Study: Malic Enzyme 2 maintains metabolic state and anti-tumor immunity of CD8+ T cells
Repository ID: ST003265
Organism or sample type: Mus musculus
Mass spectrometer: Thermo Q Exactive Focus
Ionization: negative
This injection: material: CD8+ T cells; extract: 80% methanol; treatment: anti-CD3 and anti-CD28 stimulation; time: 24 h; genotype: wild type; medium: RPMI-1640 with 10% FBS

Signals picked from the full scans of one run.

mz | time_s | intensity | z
119.017 | 1517 | 1.5e7 | -
94.981 | 1519 | 2.2e7 | -
141.017 | 1520 | 5.7e6 | -
199.171 | 1522 | 2.8e6 | 1
119.017 | 1523 | 1.7e7 | -
94.981 | 1526 | 2.2e7 | -
106.041 | 1526 | 4.1e6 | -
227.202 | 1532 | 3.1e6 | -
106.041 | 1537 | 3.2e6 | -
114.936 | 1537 | 2.2e6 | -
119.017 | 1538 | 1.8e7 | -
94.981 | 1540 | 2.6e7 | -
255.233 | 1541 | 5.7e7 | 1
283.265 | 1541 | 3.3e7 | 1
325.185 | 1541 | 1.2e7 | 1
76.970 | 1541 | 5.8e6 | -
311.169 | 1541 | 5.7e6 | 1
281.249 | 1541 | 5.4e6 | 1
339.201 | 1541 | 5.3e6 | 1
279.233 | 1541 | 3.5e6 | 1
293.180 | 1541 | 2.3e6 | 1
241.218 | 1541 | 2.2e6 | 1
173.958 | 1542 | 2.1e6 | -
119.017 | 1543 | 1.8e7 | 1
205.160 | 1543 | 4.1e6 | -
221.031 | 1543 | 3.2e6 | -
94.981 | 1544 | 2.7e7 | -
76.970 | 1544 | 6.1e6 | -
172.958 | 1544 | 1.5e7 | -
119.017 | 1549 | 1.3e7 | -
76.970 | 1550 | 3.4e6 | -
76.970 | 1558 | 3.8e6 | -
